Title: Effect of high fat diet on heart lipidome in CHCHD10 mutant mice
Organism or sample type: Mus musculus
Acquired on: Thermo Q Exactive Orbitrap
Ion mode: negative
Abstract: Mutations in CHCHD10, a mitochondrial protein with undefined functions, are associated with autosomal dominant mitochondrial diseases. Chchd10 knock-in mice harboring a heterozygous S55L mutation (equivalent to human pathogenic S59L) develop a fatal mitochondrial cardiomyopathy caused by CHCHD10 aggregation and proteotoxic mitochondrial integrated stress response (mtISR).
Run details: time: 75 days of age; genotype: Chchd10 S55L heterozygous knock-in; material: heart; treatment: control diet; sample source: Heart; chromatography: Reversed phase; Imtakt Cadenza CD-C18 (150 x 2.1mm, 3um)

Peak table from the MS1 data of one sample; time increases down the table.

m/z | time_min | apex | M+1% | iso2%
1015.5101 | 16.72 | 2.5e5 | - | -
231.9313 | 16.74 | 5.4e5 | - | -
1193.7514 | 16.74 | 3.3e5 | - | -
732.4962 | 16.74 | 3.3e5 | - | -
215.0097 | 16.74 | 3.0e5 | - | -
892.4651 | 16.74 | 2.3e5 | - | -
205.2876 | 16.74 | 6.5e4 | - | -
293.1756 | 16.76 | 3.8e5 | - | -
970.5152 | 16.76 | 1.8e5 | - | -
205.1477 | 16.76 | 1.7e5 | - | -
822.5328 | 16.77 | 2.7e5 | - | -
739.5118 | 16.77 | 2.2e5 | - | -
762.5658 | 16.79 | 5.0e5 | - | -
766.5192 | 16.79 | 4.6e5 | - | -
1596.1025 | 16.81 | 2.8e5 | - | -
918.4827 | 16.81 | 1.8e5 | - | -
874.5604 | 16.83 | 4.8e5 | 64 | -
208.7341 | 16.83 | 8.3e4 | - | -
758.5131 | 16.85 | 4.2e5 | - | -
851.5199 | 16.85 | 2.8e5 | - | -
585.3283 | 16.87 | 3.0e5 | 54 | -
900.5747 | 16.87 | 2.3e5 | - | -
902.5518 | 16.89 | 3.3e5 | - | -
1585.1230 | 16.89 | 2.0e5 | - | -
824.5407 | 16.89 | 1.8e5 | - | -
693.9971 | 16.91 | 3.3e5 | - | -
801.9666 | 16.91 | 3.1e5 | - | -
772.5289 | 16.91 | 2.6e5 | - | -
932.5191 | 16.93 | 2.9e5 | - | -
1577.1127 | 16.93 | 2.6e5 | - | -
200.8933 | 16.93 | 2.6e5 | - | -
200.7679 | 16.93 | 2.2e5 | - | -
200.5193 | 16.95 | 1.1e5 | - | -
699.4963 | 16.97 | 3.5e5 | - | -
860.5448 | 16.97 | 1.4e5 | - | -
929.5372 | 17.00 | 4.9e5 | - | -
1594.1137 | 17.00 | 4.9e5 | 85 | -
744.5465 | 17.00 | 3.2e5 | - | -
1496.0428 | 17.00 | 3.1e5 | - | -
866.5845 | 17.02 | 3.6e5 | - | -
203.8554 | 17.02 | 1.8e5 | - | -
878.5533 | 17.06 | 2.5e5 | 67 | 61
751.5296 | 17.06 | 2.3e5 | - | -
725.5127 | 17.06 | 1.8e5 | - | -
829.2114 | 17.06 | 1.5e5 | - | -
207.1463 | 17.08 | 3.0e5 | - | -
930.5400 | 17.08 | 1.9e5 | - | -
890.5921 | 17.10 | 1.8e5 | - | -
207.3973 | 17.10 | 1.4e5 | - | -
207.2719 | 17.10 | 5.7e4 | - | -
912.5367 | 17.12 | 2.4e5 | - | -
830.4999 | 17.12 | 2.1e5 | - | -
958.5333 | 17.12 | 2.1e5 | 58 | -
849.5494 | 17.12 | 1.7e5 | - | -
877.5786 | 17.12 | 1.4e5 | - | -
969.6541 | 17.12 | 1.3e5 | - | -
858.5226 | 17.14 | 1.5e5 | - | -
953.5370 | 17.16 | 2.6e5 | 65 | -
913.5510 | 17.16 | 2.1e5 | 50 | -
964.5508 | 17.16 | 1.9e5 | - | -
894.5459 | 17.16 | 1.1e5 | - | -
1219.7671 | 17.16 | 9.1e4 | 54 | -
265.1475 | 17.16 | 8.2e4 | - | -
831.5002 | 17.18 | 1.2e5 | - | -
690.0053 | 17.18 | 1.1e5 | - | -
823.5697 | 17.18 | 8.7e4 | - | -
842.5850 | 17.18 | 4.6e4 | - | -
689.5584 | 17.20 | 1.4e5 | - | -
770.5132 | 17.20 | 9.8e4 | - | -
796.4673 | 17.20 | 9.0e4 | - | -
756.4791 | 17.20 | 7.8e4 | - | -
1065.9952 | 17.21 | 7.7e4 | - | -
473.2820 | 17.21 | 5.3e4 | - | -
1496.0683 | 17.23 | 5.6e5 | 96 | 49
840.5760 | 17.23 | 4.6e5 | - | -
904.5700 | 17.23 | 4.5e5 | 63 | -
823.4858 | 17.23 | 3.4e5 | 43 | -
1488.0343 | 17.23 | 2.7e5 | - | -
1500.0028 | 17.23 | 2.6e5 | 85 | 67
874.4834 | 17.23 | 2.0e5 | 61 | -
1443.0890 | 17.23 | 1.7e5 | - | -
650.9492 | 17.23 | 5.5e4 | - | -
752.5230 | 17.23 | 4.9e4 | - | -
801.5035 | 17.25 | 4.8e5 | - | -
1530.0894 | 17.25 | 3.8e5 | - | -
899.5655 | 17.25 | 3.3e5 | 61 | -
868.4649 | 17.25 | 2.6e5 | 64 | -
822.4731 | 17.25 | 2.5e5 | - | -
747.5632 | 17.25 | 2.1e5 | - | -
708.4975 | 17.25 | 1.8e5 | 60 | -
925.4407 | 17.25 | 1.5e5 | - | -
1520.0687 | 17.25 | 1.1e5 | 52 | -
947.5825 | 17.25 | 9.3e4 | - | -
1544.0872 | 17.25 | 5.4e4 | - | -
1526.0348 | 17.27 | 3.4e5 | 100 | -
937.5830 | 17.27 | 1.9e5 | - | -
925.5933 | 17.27 | 1.6e5 | 78 | -
895.5755 | 17.27 | 1.1e5 | - | -
739.0422 | 17.27 | 1.1e5 | - | -
869.5664 | 17.29 | 3.3e5 | - | -
842.5478 | 17.29 | 3.1e5 | 62 | 44
696.4974 | 17.29 | 2.2e5 | 26 | -
303.2325 | 17.29 | 6.0e4 | - | -
1556.1067 | 17.31 | 2.8e5 | 101 | 71
768.5324 | 17.31 | 2.4e5 | - | -
904.6079 | 17.31 | 2.4e5 | - | -
761.5529 | 17.31 | 1.6e5 | 55 | -
1571.1042 | 17.31 | 1.3e5 | - | -
951.6055 | 17.31 | 1.2e5 | - | -
1514.0538 | 17.33 | 1.5e5 | - | -
734.5365 | 17.33 | 1.3e5 | - | -
881.6021 | 17.33 | 1.2e5 | - | -
289.0562 | 17.33 | 4.9e4 | - | -
561.5230 | 17.35 | 3.2e5 | 35 | -
1552.0500 | 17.35 | 2.8e5 | 128 | 101
827.5198 | 17.35 | 2.6e5 | - | -
1491.1126 | 17.35 | 1.9e5 | 84 | -
1517.1286 | 17.37 | 5.4e5 | 74 | 33
848.4854 | 17.37 | 1.9e5 | - | -
849.4976 | 17.37 | 1.9e5 | - | -
905.6120 | 17.37 | 1.6e5 | - | -
231.0870 | 17.37 | 4.9e4 | - | -
225.0401 | 17.37 | 4.8e4 | - | -
880.5988 | 17.39 | 4.4e5 | - | -
814.5930 | 17.39 | 1.8e5 | - | -
578.5128 | 17.39 | 1.7e5 | - | -
912.4525 | 17.39 | 1.2e5 | - | -
951.4575 | 17.39 | 1.2e5 | - | -
865.5912 | 17.41 | 3.8e5 | - | -
894.4815 | 17.41 | 2.5e5 | 43 | -
787.5715 | 17.41 | 2.2e5 | - | -
828.4947 | 17.41 | 2.1e5 | - | -
1581.1796 | 17.41 | 1.8e5 | - | -
898.5711 | 17.41 | 1.7e5 | - | -
737.5845 | 17.41 | 1.5e5 | - | -
828.5109 | 17.41 | 1.4e5 | - | -
205.6537 | 17.41 | 1.2e5 | - | -
765.0734 | 17.41 | 9.1e4 | - | -
231.9314 | 17.43 | 3.7e5 | - | -
222.1449 | 17.43 | 1.2e5 | - | -
846.5682 | 17.44 | 3.1e5 | - | -
554.4783 | 17.44 | 2.6e5 | 50 | -
221.8939 | 17.44 | 2.4e5 | - | -
1594.1399 | 17.44 | 1.8e5 | 78 | -
979.5525 | 17.44 | 1.2e5 | - | -
235.9256 | 17.44 | 5.1e4 | - | -
887.4929 | 17.46 | 3.9e5 | 53 | -
1017.5245 | 17.46 | 1.7e5 | - | -
799.5507 | 17.46 | 1.6e5 | - | -
878.5531 | 17.48 | 3.7e5 | 55 | -
922.5775 | 17.48 | 3.5e5 | 54 | -
971.5278 | 17.48 | 1.5e5 | 94 | -
760.5496 | 17.48 | 1.4e5 | - | -
871.5500 | 17.48 | 1.1e5 | - | -
776.5524 | 17.50 | 2.9e5 | 34 | -
900.4978 | 17.50 | 1.3e5 | - | -
871.5838 | 17.50 | 1.3e5 | - | -
1275.7964 | 17.50 | 1.3e5 | 91 | -
1023.5390 | 17.50 | 1.0e5 | - | -
908.5640 | 17.52 | 2.1e5 | - | -
1275.7462 | 17.52 | 1.9e5 | - | -
945.5109 | 17.52 | 1.6e5 | 88 | -
821.5515 | 17.52 | 1.3e5 | - | -
857.5114 | 17.52 | 1.1e5 | - | -
801.5667 | 17.54 | 3.8e5 | - | -
1498.0853 | 17.54 | 3.8e5 | 88 | 55
1480.0389 | 17.54 | 2.5e5 | 109 | -
844.4654 | 17.54 | 1.9e5 | - | -
850.4837 | 17.54 | 1.8e5 | - | -
1525.1042 | 17.54 | 1.8e5 | - | -
875.5657 | 17.54 | 1.1e5 | - | -
728.5235 | 17.54 | 9.5e4 | - | -
777.5007 | 17.56 | 2.3e5 | 71 | -
799.4857 | 17.56 | 2.0e5 | - | -
848.5809 | 17.56 | 1.8e5 | - | -
1511.0933 | 17.56 | 1.6e5 | - | -
1454.0195 | 17.56 | 1.5e5 | 84 | -
798.4686 | 17.58 | 2.3e5 | - | -
1452.0048 | 17.58 | 1.4e5 | - | -
326.1872 | 17.58 | 1.1e5 | - | -
1484.0074 | 17.60 | 4.4e5 | 55 | 53
1532.0968 | 17.60 | 2.7e5 | - | -
715.4465 | 17.60 | 2.2e5 | - | -
882.4876 | 17.60 | 1.9e5 | - | -
1542.0908 | 17.60 | 1.5e5 | - | -
714.0086 | 17.60 | 1.1e5 | - | -
311.1686 | 17.62 | 4.4e5 | 22 | -
1249.7778 | 17.62 | 3.9e5 | 66 | 35
876.4707 | 17.62 | 3.3e5 | 52 | -
831.4896 | 17.62 | 3.2e5 | - | -
933.4473 | 17.62 | 2.9e5 | 62 | -
830.4780 | 17.62 | 2.8e5 | - | -
736.5512 | 17.62 | 2.5e5 | - | -
747.5726 | 17.64 | 3.3e5 | - | -
215.0095 | 17.64 | 2.8e5 | - | -
1517.0162 | 17.64 | 2.5e5 | 90 | -
1504.0682 | 17.64 | 2.0e5 | 79 | 109
650.9479 | 17.64 | 1.5e5 | - | -
804.4710 | 17.64 | 8.5e4 | - | -
602.8910 | 17.64 | 7.2e4 | - | -
1512.0393 | 17.66 | 5.2e5 | 88 | -
1584.0643 | 17.66 | 4.2e5 | 119 | -
1530.0885 | 17.66 | 4.1e5 | 84 | -
787.5953 | 17.66 | 3.9e5 | 50 | -
747.0591 | 17.66 | 2.3e5 | - | -
570.4659 | 17.66 | 2.1e5 | - | -
761.5331 | 17.66 | 2.1e5 | - | -
891.4420 | 17.66 | 7.3e4 | - | -
279.2325 | 17.66 | 5.7e4 | - | -
232.3641 | 17.66 | 5.3e4 | - | -
232.3689 | 17.66 | 5.0e4 | - | -
271.0456 | 17.66 | 4.7e4 | - | -
745.9776 | 17.67 | 2.9e5 | 43 | -
846.4371 | 17.67 | 2.5e5 | - | -
791.5926 | 17.67 | 2.0e5 | - | -
1579.0783 | 17.67 | 1.7e5 | - | -
1560.0625 | 17.67 | 1.7e5 | - | -
1552.0622 | 17.67 | 1.6e5 | 94 | 99
632.8852 | 17.67 | 6.1e4 | - | -
635.8823 | 17.67 | 5.8e4 | - | -
293.1758 | 17.69 | 4.8e5 | 24 | -
325.1842 | 17.69 | 4.1e5 | - | -
1525.0453 | 17.69 | 3.6e5 | - | -
933.5982 | 17.69 | 3.1e5 | - | -
858.5252 | 17.69 | 2.8e5 | - | -
1510.0236 | 17.69 | 2.4e5 | 141 | -
924.3952 | 17.69 | 1.9e5 | - | -
870.4813 | 17.69 | 1.6e5 | - | -
379.2681 | 17.69 | 1.5e5 | - | -
690.0055 | 17.69 | 1.3e5 | - | -
221.1542 | 17.69 | 9.1e4 | - | -
1265.9821 | 17.71 | 5.4e5 | - | -
339.1995 | 17.71 | 3.1e5 | - | -
1538.0542 | 17.71 | 2.3e5 | 89 | -
297.1526 | 17.71 | 1.7e5 | - | -
481.3315 | 17.71 | 1.3e5 | - | -
1555.0813 | 17.71 | 7.8e4 | - | -
1561.0672 | 17.73 | 1.6e5 | - | -
634.8814 | 17.75 | 1.8e5 | - | -
872.5741 | 17.75 | 1.5e5 | - | -
902.4860 | 17.77 | 2.4e5 | 54 | -
762.5661 | 17.77 | 2.3e5 | 53 | -
1542.0280 | 17.77 | 2.2e5 | 122 | -
1587.0813 | 17.77 | 1.7e5 | - | -
473.2821 | 17.77 | 1.5e5 | - | -
1536.0396 | 17.77 | 1.5e5 | 140 | -
859.5274 | 17.77 | 1.5e5 | - | -
952.5912 | 17.79 | 2.6e5 | - | -
1544.1082 | 17.79 | 2.5e5 | 96 | -
856.4921 | 17.79 | 2.1e5 | - | -
959.4608 | 17.79 | 2.0e5 | 69 | -
908.5041 | 17.79 | 1.8e5 | - | -
803.5181 | 17.79 | 1.5e5 | - | -
794.5344 | 17.79 | 1.2e5 | - | -
695.9945 | 17.79 | 1.2e5 | - | -
265.1475 | 17.79 | 1.1e5 | - | -
875.5650 | 17.81 | 3.7e5 | 67 | -
857.5049 | 17.81 | 2.9e5 | - | -
1540.1147 | 17.81 | 2.3e5 | 93 | 46
1556.1019 | 17.81 | 2.1e5 | - | -
848.5823 | 17.83 | 2.1e5 | 46 | -
833.5674 | 17.83 | 2.0e5 | - | -
824.5457 | 17.83 | 1.8e5 | - | -
823.5503 | 17.83 | 1.4e5 | - | -
1566.1212 | 17.83 | 1.3e5 | - | -
752.5242 | 17.85 | 4.8e5 | 44 | -
884.5642 | 17.85 | 3.3e5 | - | -
723.5162 | 17.85 | 2.1e5 | - | -
806.5470 | 17.85 | 2.1e5 | - | -
1580.1054 | 17.87 | 5.1e5 | 83 | -
864.6131 | 17.87 | 4.1e5 | 49 | -
845.5667 | 17.87 | 2.3e5 | - | -
981.5685 | 17.87 | 1.8e5 | - | -
962.5535 | 17.89 | 2.9e5 | - | -
820.5787 | 17.89 | 2.4e5 | - | -
219.7760 | 17.92 | 1.2e5 | - | -
219.6505 | 17.94 | 4.7e5 | - | -
956.5556 | 17.94 | 4.5e5 | 35 | -
1008.5492 | 17.94 | 3.8e5 | - | -
219.9014 | 17.94 | 2.4e5 | - | -
879.7103 | 17.94 | 2.2e5 | - | -
930.5603 | 17.94 | 1.9e5 | 58 | -
877.9047 | 17.94 | 1.8e5 | 80 | -
764.4515 | 17.94 | 1.8e5 | - | -
764.4656 | 17.94 | 1.4e5 | - | -
1015.5703 | 17.94 | 1.1e5 | - | -
220.7681 | 17.94 | 1.1e5 | - | -
647.4657 | 17.94 | 7.7e4 | - | -
798.5446 | 17.96 | 3.7e5 | - | -
1548.0966 | 17.96 | 1.9e5 | - | -
879.2956 | 17.96 | 1.5e5 | - | -
1026.5231 | 17.96 | 1.2e5 | - | -
897.5895 | 17.98 | 2.6e5 | - | -
825.5662 | 17.98 | 2.3e5 | - | -
221.8941 | 17.98 | 1.5e5 | - | -
636.2777 | 17.98 | 1.3e5 | - | -
1083.5707 | 17.98 | 1.2e5 | - | -
1530.0549 | 17.98 | 1.2e5 | 95 | -
222.1449 | 17.98 | 5.2e4 | - | -
1574.1163 | 18.00 | 4.4e5 | 108 | 50
673.4807 | 18.00 | 3.5e5 | 58 | -
842.5333 | 18.00 | 2.6e5 | 51 | -
249.9780 | 18.00 | 2.4e5 | - | -
963.5628 | 18.00 | 2.2e5 | 49 | -
1475.0805 | 18.00 | 2.0e5 | 70 | -
1065.5259 | 18.00 | 1.3e5 | - | -
1017.5232 | 18.00 | 1.2e5 | - | -
936.5504 | 18.00 | 1.0e5 | - | -
1540.0737 | 18.02 | 2.0e5 | 99 | -
1009.5537 | 18.02 | 1.9e5 | - | -
597.4852 | 18.02 | 4.5e4 | - | -
862.5977 | 18.04 | 3.5e5 | - | -
1014.5666 | 18.04 | 2.1e5 | - | -
1221.7843 | 18.04 | 1.4e5 | - | -
1532.0718 | 18.04 | 1.4e5 | - | -
640.6247 | 18.04 | 1.2e5 | - | -
824.5823 | 18.04 | 1.1e5 | - | -
777.5385 | 18.06 | 4.6e5 | - | -
815.5053 | 18.06 | 1.0e5 | - | -
1420.1112 | 18.06 | 7.5e4 | - | -
808.5125 | 18.08 | 3.7e5 | 50 | -
1501.0968 | 18.08 | 1.5e5 | 124 | -
699.4977 | 18.08 | 1.4e5 | 60 | -
853.5360 | 18.08 | 1.1e5 | - | -
635.8823 | 18.08 | 6.9e4 | - | -
1488.0428 | 18.10 | 1.8e5 | - | -
236.1050 | 18.10 | 1.5e5 | - | -
294.1787 | 18.10 | 6.5e4 | - | -
1556.1066 | 18.12 | 5.3e5 | 96 | -
785.5087 | 18.12 | 3.7e5 | - | -
1433.0724 | 18.12 | 3.1e5 | 54 | -
1514.0558 | 18.12 | 3.0e5 | 117 | 63
702.5086 | 18.12 | 2.9e5 | 49 | -
1490.0550 | 18.12 | 2.5e5 | 66 | 41
807.4910 | 18.12 | 2.4e5 | - | -
1464.0434 | 18.12 | 1.9e5 | 106 | 41
858.4885 | 18.12 | 1.8e5 | - | -
909.5982 | 18.12 | 1.7e5 | - | -
852.4721 | 18.12 | 1.7e5 | - | -
844.5679 | 18.12 | 1.5e5 | - | -
820.5141 | 18.12 | 1.5e5 | - | -
1470.0306 | 18.12 | 1.2e5 | - | -
1166.9903 | 18.12 | 4.3e4 | - | -
860.5405 | 18.13 | 2.5e5 | - | -
1247.7985 | 18.13 | 1.6e5 | - | -
1477.0484 | 18.13 | 1.3e5 | - | -
914.5389 | 18.13 | 1.2e5 | - | -
1295.8212 | 18.13 | 1.1e5 | - | -
723.5834 | 18.15 | 1.8e5 | - | -
1562.0774 | 18.15 | 1.8e5 | - | -
806.4787 | 18.15 | 1.6e5 | - | -
1496.0435 | 18.15 | 1.4e5 | 69 | -
907.6270 | 18.15 | 1.1e5 | - | -
1444.1180 | 18.15 | 1.0e5 | - | -
271.0459 | 18.15 | 8.5e4 | - | -
326.1874 | 18.15 | 5.1e4 | - | -
728.5241 | 18.17 | 5.0e5 | 48 | -
672.4978 | 18.17 | 4.6e5 | 44 | -
1524.0874 | 18.17 | 2.8e5 | 77 | -
1572.1227 | 18.17 | 2.3e5 | 99 | -
867.5956 | 18.17 | 2.3e5 | 50 | -
934.6477 | 18.17 | 2.0e5 | - | -
776.5228 | 18.17 | 1.3e5 | - | -
1498.0653 | 18.19 | 3.1e5 | 97 | -
908.5182 | 18.19 | 2.2e5 | - | -
1279.8266 | 18.19 | 2.1e5 | 72 | -
862.5222 | 18.19 | 1.8e5 | - | -
1248.8026 | 18.19 | 1.0e5 | - | -
1237.7785 | 18.21 | 3.6e5 | 52 | -
675.4971 | 18.21 | 1.8e5 | - | -
719.5416 | 18.23 | 4.6e5 | 41 | -
1165.9872 | 18.23 | 3.5e5 | - | -
901.5814 | 18.25 | 4.0e5 | - | -
940.5528 | 18.25 | 2.5e5 | - | -
1598.1339 | 18.25 | 2.5e5 | 65 | -
931.5542 | 18.25 | 2.1e5 | - | -
928.5920 | 18.25 | 1.9e5 | 41 | -
801.5636 | 18.25 | 1.7e5 | - | -
1526.1088 | 18.25 | 1.6e5 | - | -
824.5766 | 18.25 | 1.4e5 | - | -
591.5224 | 18.27 | 3.3e5 | - | -
1335.1147 | 18.27 | 3.1e5 | 106 | -
934.5351 | 18.27 | 2.9e5 | 51 | -
1582.1407 | 18.27 | 1.9e5 | - | -
792.5874 | 18.27 | 1.8e5 | - | -
201.3974 | 18.29 | 2.8e5 | - | -
765.5682 | 18.29 | 2.8e5 | - | -
564.5035 | 18.29 | 2.7e5 | - | -
201.2720 | 18.29 | 8.9e4 | - | -
797.5495 | 18.31 | 4.4e5 | 53 | -
701.5132 | 18.31 | 4.2e5 | - | -
1532.1058 | 18.31 | 2.7e5 | 118 | -
1253.8120 | 18.31 | 2.0e5 | - | -
528.5254 | 18.31 | 8.8e4 | - | -
914.5860 | 18.33 | 5.3e5 | 35 | -
847.5672 | 18.34 | 4.2e5 | - | -
568.4938 | 18.34 | 4.1e5 | 56 | -
865.6147 | 18.34 | 3.8e5 | - | -
1385.1319 | 18.34 | 2.7e5 | 97 | -
207.2571 | 18.34 | 2.0e5 | - | -
